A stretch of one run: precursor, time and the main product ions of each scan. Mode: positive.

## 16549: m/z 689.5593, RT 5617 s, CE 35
227.0705  2 | 279.1139  2 | 335.3542  2 | 375.4059  4 | 376.1555  2 | 421.0530  1 | 433.5300  3 | 445.5354  1 | 506.5684  6 | 545.5784  2 | 566.0146  3 | 573.7026  3 | 601.7246  3 | 610.4030  2 | 612.3434  2 | 617.4708  1 | 621.4067  3 | 631.6339  2 | 642.4615  1 | 653.4164  2 | 671.4384  100 | 672.3829  2

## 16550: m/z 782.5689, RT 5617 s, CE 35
244.0749  100 | 262.9925  39 | 441.0209  20 | 478.2491  15 | 500.5746  14 | 504.2454  14 | 519.7922  27 | 567.3649  24 | 593.5292  39 | 680.4351  29 | 732.7126  12 | 739.5955  10 | 764.6097  11

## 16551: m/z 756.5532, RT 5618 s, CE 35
317.7263  41 | 342.2398  76 | 349.3522  59 | 478.2590  49 | 479.2208  100 | 487.3276  25 | 496.4434  33 | 501.4539  57 | 533.0903  60 | 566.6027  41 | 576.7007  16 | 579.8733  26 | 581.1253  31 | 585.5990  24 | 609.6174  29 | 615.2318  24 | 616.0363  18 | 647.4673  30 | 651.1653  17 | 698.4593  54 | 721.0925  40 | 739.0280  19

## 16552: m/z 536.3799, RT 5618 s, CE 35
265.3251  3 | 267.1946  3 | 285.3371  2 | 329.1683  5 | 339.2669  33 | 357.2350  100 | 368.1105  4 | 385.0309  1 | 391.4454  4 | 408.4579  7 | 409.3424  2 | 427.3215  12 | 462.5520  4 | 475.5137  6 | 476.5449  2 | 482.6722  1 | 487.3987  4 | 501.1622  19 | 505.3889  2 | 518.4721  58 | 519.1902  25 | 527.5602  6

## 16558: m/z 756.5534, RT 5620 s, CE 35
217.2393  21 | 353.9196  15 | 369.3154  60 | 396.4359  25 | 427.3817  53 | 475.5000  17 | 479.3661  60 | 491.3549  25 | 507.3664  34 | 574.4251  11 | 576.5283  16 | 585.5159  11 | 591.1871  38 | 597.1407  18 | 618.4819  14 | 683.3389  83 | 685.6163  84 | 691.5695  45 | 698.4813  32 | 721.2780  77 | 739.0324  100 | 739.6683  19

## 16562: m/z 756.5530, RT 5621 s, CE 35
262.0865  28 | 283.3218  26 | 317.3505  26 | 478.6631  17 | 495.8939  26 | 500.5375  38 | 562.4534  17 | 565.2849  65 | 566.3431  30 | 575.9993  24 | 583.3972  41 | 613.7175  25 | 615.5156  76 | 622.5139  28 | 653.6104  60 | 683.7106  61 | 689.7940  28 | 697.2956  67 | 710.7323  50 | 712.3343  32 | 738.4970  100 | 739.4603  48

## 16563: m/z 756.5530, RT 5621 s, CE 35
262.2211  25 | 339.1771  26 | 341.0223  45 | 399.1735  20 | 468.2512  27 | 483.2480  16 | 497.4325  53 | 500.5664  100 | 519.6836  38 | 531.6171  27 | 557.3044  29 | 562.3694  21 | 565.2447  47 | 573.6683  27 | 575.5345  45 | 576.5769  28 | 582.4808  28 | 616.4470  31 | 631.1442  32 | 703.7502  21 | 729.5321  27 | 742.4263  33

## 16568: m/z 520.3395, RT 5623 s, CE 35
184.0901  18 | 385.2626  6 | 502.4092  100 | 503.2368  1

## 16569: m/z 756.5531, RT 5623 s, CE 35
261.9778  45 | 426.4856  20 | 465.6783  6 | 494.4495  50 | 496.4450  15 | 500.4378  15 | 547.4494  14 | 564.9258  20 | 575.5554  18 | 613.6268  26 | 614.8810  100 | 615.7088  10 | 639.5054  7 | 684.4208  9 | 700.3837  16 | 710.6213  29 | 712.1443  22 | 712.7726  40 | 727.0087  29 | 728.6236  11 | 737.9815  55 | 739.2866  11

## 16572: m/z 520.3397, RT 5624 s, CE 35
184.1149  16 | 275.2478  1 | 385.2738  4 | 502.4158  100

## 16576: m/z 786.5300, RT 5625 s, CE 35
323.9099  1 | 601.5678  100 | 767.8498  1

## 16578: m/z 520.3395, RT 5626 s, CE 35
184.0417  17 | 385.3214  6 | 502.4122  100

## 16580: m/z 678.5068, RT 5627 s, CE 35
219.0703  5 | 225.1424  3 | 291.3589  3 | 309.2194  8 | 335.1079  5 | 365.2993  5 | 377.8557  4 | 392.4117  3 | 423.0781  2 | 441.5185  2 | 468.4021  4 | 529.0811  2 | 536.7875  3 | 562.7602  5 | 573.2640  2 | 574.5428  2 | 589.7299  2 | 622.0544  7 | 629.2709  2 | 642.5793  4 | 659.8177  5 | 661.3309  100

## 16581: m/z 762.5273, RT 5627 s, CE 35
328.0426  2 | 396.9484  1 | 468.8995  2 | 480.0468  3 | 528.3152  1 | 561.4224  2 | 577.6221  100 | 712.9772  3 | 726.6812  1 | 744.4131  2 | 745.4271  3

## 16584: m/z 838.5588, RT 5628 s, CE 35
315.3875  1 | 369.4243  1 | 456.4435  2 | 490.3715  1 | 526.1102  2 | 553.9877  2 | 583.3475  1 | 653.5920  100 | 740.4234  4 | 751.8340  1

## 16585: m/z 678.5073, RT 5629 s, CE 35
226.1291  2 | 271.2113  5 | 291.2734  9 | 317.7598  7 | 333.1278  2 | 379.3053  3 | 409.2354  3 | 422.9249  5 | 433.4989  3 | 440.0159  2 | 478.3578  3 | 496.1252  3 | 515.5599  3 | 530.6328  4 | 535.4070  6 | 537.3584  13 | 560.7813  6 | 590.7187  6 | 617.0369  3 | 620.2623  4 | 659.9556  28 | 661.3665  100

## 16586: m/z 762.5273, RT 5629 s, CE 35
262.8017  1 | 577.6129  100 | 596.5880  1 | 620.7805  1 | 659.6105  2 | 701.8914  1 | 743.9781  1 | 750.7358  6

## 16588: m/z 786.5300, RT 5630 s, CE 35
293.1397  1 | 352.2932  4 | 520.3467  1 | 584.9209  2 | 601.6058  100 | 688.9213  4 | 692.2620  6 | 698.6761  2 | 719.5424  2 | 726.5419  2 | 737.7426  5 | 754.3564  1 | 782.5790  5

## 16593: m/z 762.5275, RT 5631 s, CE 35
231.0212  2 | 419.4329  3 | 465.1924  6 | 489.2274  1 | 535.1859  2 | 577.4898  100 | 578.1884  2 | 591.5079  2 | 620.5732  2 | 629.3254  4 | 640.4553  2 | 726.4940  1 | 744.2499  1

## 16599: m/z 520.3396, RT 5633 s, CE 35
184.0667  27 | 185.1019  2 | 293.3042  1 | 386.1017  1 | 502.4218  100 | 503.4217  65

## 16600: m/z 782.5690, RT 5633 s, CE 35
655.0356  100 | 715.8801  74

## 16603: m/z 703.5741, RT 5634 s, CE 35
283.2784  7 | 291.0630  7 | 396.7803  22 | 403.2657  27 | 423.1624  12 | 466.4722  14 | 467.1683  9 | 563.5019  100 | 564.6351  94 | 599.2863  18 | 624.4791  9 | 627.4729  38 | 647.7254  33 | 670.4748  18 | 686.6000  60 | 687.6187  88

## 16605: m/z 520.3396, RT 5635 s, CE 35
184.1264  26 | 185.2367  6 | 362.7679  3 | 502.4544  78 | 503.4603  100

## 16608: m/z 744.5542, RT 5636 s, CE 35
603.5752  100

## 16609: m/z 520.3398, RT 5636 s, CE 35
183.9640  23 | 184.9808  5 | 405.2394  2 | 502.4328  44 | 503.4922  100

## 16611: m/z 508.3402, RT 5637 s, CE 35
184.0160  15 | 490.3885  100

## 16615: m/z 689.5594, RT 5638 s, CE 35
370.2291  4 | 376.2630  4 | 392.4610  12 | 477.9453  2 | 501.3542  3 | 593.5781  2 | 602.4861  3 | 603.5306  2 | 629.1176  2 | 642.5745  4 | 654.3928  4 | 671.5626  100 | 672.3828  4 | 687.6072  2

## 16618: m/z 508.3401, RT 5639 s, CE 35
184.0587  16 | 490.3950  100 | 491.1789  1

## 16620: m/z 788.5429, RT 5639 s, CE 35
602.3568  3 | 603.6004  100

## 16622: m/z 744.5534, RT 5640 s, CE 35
351.1368  1 | 370.2670  3 | 464.4066  4 | 545.7433  3 | 603.5182  100

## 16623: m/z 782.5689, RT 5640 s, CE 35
243.9602  75 | 262.0272  35 | 263.0418  22 | 500.5486  63 | 678.9219  100 | 763.9058  36

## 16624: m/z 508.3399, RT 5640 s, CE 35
184.0484  7 | 251.0827  4 | 258.1229  2 | 297.9293  2 | 448.5309  1 | 450.4495  2 | 490.4805  100 | 499.7658  1

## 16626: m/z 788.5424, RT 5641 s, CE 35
603.5136  100

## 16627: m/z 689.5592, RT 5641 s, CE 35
359.1089  2 | 445.2600  5 | 463.0192  3 | 507.5542  8 | 531.6491  14 | 570.1985  5 | 671.4926  100

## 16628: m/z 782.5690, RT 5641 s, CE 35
262.0726  100 | 263.2794  32 | 392.2865  72 | 502.4536  47 | 509.4340  21 | 512.3088  46 | 521.5712  36 | 538.4659  41 | 554.7054  15 | 614.9969  97 | 641.3802  64 | 671.4392  15 | 688.4351  61

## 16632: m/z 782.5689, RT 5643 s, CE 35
257.1476  25 | 262.0219  100 | 263.0266  73 | 360.3113  49 | 398.6609  37 | 408.4328  73 | 504.6052  25 | 632.8784  21 | 738.5141  42 | 744.4460  20 | 764.2919  32

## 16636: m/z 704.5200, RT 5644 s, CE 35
364.1817  4 | 444.8653  2 | 502.4531  1 | 525.3080  1 | 560.4548  3 | 563.5264  11 | 605.3068  2 | 639.7418  4 | 669.1399  7 | 685.6494  100 | 686.7230  29

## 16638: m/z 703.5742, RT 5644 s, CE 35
364.7648  3 | 562.4515  8 | 626.2672  14 | 685.5701  100 | 686.4911  3

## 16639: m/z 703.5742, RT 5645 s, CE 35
364.2471  1 | 365.2475  4 | 389.4764  2 | 520.6833  6 | 563.4508  15 | 585.6287  2 | 616.7722  5 | 627.1196  5 | 645.3989  3 | 661.3945  2 | 685.5554  100 | 686.5584  50

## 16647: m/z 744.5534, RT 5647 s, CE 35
274.0060  2 | 296.2227  1 | 304.1829  1 | 339.1859  3 | 532.0712  1 | 594.7416  1 | 603.7822  18 | 604.6151  100 | 727.9836  3 | 728.6780  1

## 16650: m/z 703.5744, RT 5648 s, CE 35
248.0881  2 | 260.2112  3 | 337.3071  2 | 362.9730  7 | 503.6104  3 | 520.4401  5 | 561.6336  13 | 577.5837  4 | 580.7314  2 | 599.5169  2 | 613.2286  6 | 614.7880  4 | 626.4539  2 | 670.7924  1 | 684.3716  6 | 685.4611  100

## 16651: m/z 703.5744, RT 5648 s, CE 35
418.9789  2 | 468.5662  7 | 494.4022  3 | 520.5388  1 | 521.5401  2 | 547.1084  2 | 563.6266  28 | 573.0587  6 | 613.4868  5 | 626.1964  2 | 626.8252  3 | 669.2725  5 | 685.4705  100 | 686.5349  58

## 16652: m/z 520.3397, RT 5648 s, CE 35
184.0533  20 | 258.1434  1 | 502.4184  100

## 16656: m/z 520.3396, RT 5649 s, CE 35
184.0683  17 | 502.4708  100

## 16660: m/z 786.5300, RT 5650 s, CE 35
348.1611  16 | 350.3485  2 | 437.8434  3 | 440.5082  4 | 448.5489  4 | 502.1313  2 | 601.6426  100 | 688.8983  5 | 740.6031  2

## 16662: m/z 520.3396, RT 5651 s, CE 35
184.0995  17 | 502.3901  100

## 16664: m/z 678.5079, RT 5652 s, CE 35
200.9957  1 | 235.2179  5 | 291.0615  3 | 305.2256  4 | 308.9892  4 | 317.3604  4 | 323.0770  3 | 340.2104  2 | 360.4467  3 | 384.1049  2 | 422.3863  2 | 425.3203  4 | 449.4189  1 | 468.3141  2 | 478.4540  1 | 537.5266  4 | 573.4306  3 | 574.5502  3 | 629.2164  3 | 634.6989  6 | 660.3294  11 | 661.4012  100

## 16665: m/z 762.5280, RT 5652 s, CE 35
375.2183  2 | 550.1987  1 | 577.4952  100 | 599.1562  2 | 607.6788  1 | 663.6833  3 | 703.6276  2 | 718.5643  1 | 744.3771  5 | 745.3080  6

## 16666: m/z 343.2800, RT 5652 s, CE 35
184.0951  10 | 213.2640  2 | 215.0042  7 | 247.0287  1 | 264.3058  9 | 279.2100  8 | 296.9974  3 | 307.2283  5 | 315.2441  2 | 325.2415  100

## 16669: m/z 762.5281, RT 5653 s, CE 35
269.8314  3 | 279.0546  5 | 374.3224  4 | 497.8646  4 | 505.4305  2 | 577.6019  100 | 645.3029  3 | 684.5765  2 | 714.2532  2 | 744.2521  3 | 745.0353  5

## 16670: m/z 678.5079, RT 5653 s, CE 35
256.2975  3 | 265.2540  5 | 291.2911  4 | 309.0552  3 | 334.8997  4 | 348.7889  5 | 363.0779  2 | 395.2281  1 | 405.7005  4 | 422.3694  3 | 478.5769  3 | 493.9632  2 | 535.2797  4 | 555.4670  2 | 567.3907  2 | 592.9505  2 | 601.0871  1 | 617.4990  4 | 619.4053  3 | 621.9566  4 | 643.4360  2 | 661.2839  100

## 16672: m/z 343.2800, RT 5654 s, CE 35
184.1234  6 | 211.1365  1 | 213.1634  3 | 215.0112  7 | 236.2688  1 | 255.9640  1 | 279.2475  8 | 307.2522  4 | 324.6535  11 | 325.3344  100

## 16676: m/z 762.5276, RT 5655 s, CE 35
248.0328  2 | 379.0280  1 | 471.5674  1 | 497.9827  2 | 505.4586  2 | 506.3378  2 | 577.6005  100 | 630.4041  1 | 644.3762  1 | 657.5800  3 | 727.4343  5 | 745.4001  11

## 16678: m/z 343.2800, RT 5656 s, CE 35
184.0551  9 | 193.0253  2 | 213.1086  2 | 214.9463  7 | 256.1099  1 | 261.2408  1 | 264.3020  3 | 279.1601  8 | 297.1826  1 | 301.2023  1 | 307.3342  7 | 322.3859  2 | 325.2281  100

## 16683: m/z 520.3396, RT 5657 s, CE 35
184.0521  28 | 185.0908  2 | 258.0155  2 | 474.5494  1 | 502.4589  100 | 503.5092  77

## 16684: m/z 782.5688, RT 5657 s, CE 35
262.1206  28 | 437.2683  31 | 457.8427  24 | 499.8273  24 | 501.0565  11 | 504.5147  42 | 506.2926  42 | 520.7330  35 | 522.4517  43 | 542.5257  14 | 598.8428  15 | 602.3975  19 | 641.6559  10 | 642.5612  100 | 674.6068  78 | 712.3444  24 | 723.5817  32 | 746.7627  18 | 765.8558  34

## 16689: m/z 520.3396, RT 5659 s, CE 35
184.0626  19 | 185.0894  4 | 257.9360  2 | 461.0275  1 | 502.4538  98 | 503.4848  100

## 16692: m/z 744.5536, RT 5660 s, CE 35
603.6112  100

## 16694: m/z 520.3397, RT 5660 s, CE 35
184.0866  19 | 185.0770  3 | 371.1974  1 | 502.4167  82 | 503.4938  100

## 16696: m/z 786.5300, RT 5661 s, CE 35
307.9373  3 | 415.2501  1 | 563.6062  4 | 582.9254  2 | 601.5434  100 | 613.3638  2 | 723.3029  2

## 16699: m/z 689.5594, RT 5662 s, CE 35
295.2308  11 | 374.7156  2 | 411.3400  4 | 629.1307  3 | 633.0867  4 | 654.9683  3 | 671.6243  100

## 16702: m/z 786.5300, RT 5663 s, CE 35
317.3633  1 | 524.3413  1 | 530.6634  1 | 566.4365  1 | 601.5783  100 | 644.5954  1 | 701.5716  1 | 709.2535  1 | 710.0398  2 | 737.7075  2 | 756.7857  1

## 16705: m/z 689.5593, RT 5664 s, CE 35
316.1691  1 | 327.3307  3 | 389.4530  2 | 433.2728  3 | 435.1135  4 | 441.5124  2 | 443.4769  2 | 464.0757  2 | 480.2071  4 | 482.1956  4 | 513.4543  3 | 517.3904  5 | 545.6569  2 | 555.6976  1 | 563.1163  2 | 568.3171  2 | 591.4783  5 | 601.6474  7 | 612.4600  8 | 628.0543  1 | 640.2267  3 | 671.5739  100

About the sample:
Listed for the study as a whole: food metagenome, blank sample
Instrument: LTQ-FT (Thermo Fisher Scientific)
Sample: food: Bread; organism: food metagenome
Data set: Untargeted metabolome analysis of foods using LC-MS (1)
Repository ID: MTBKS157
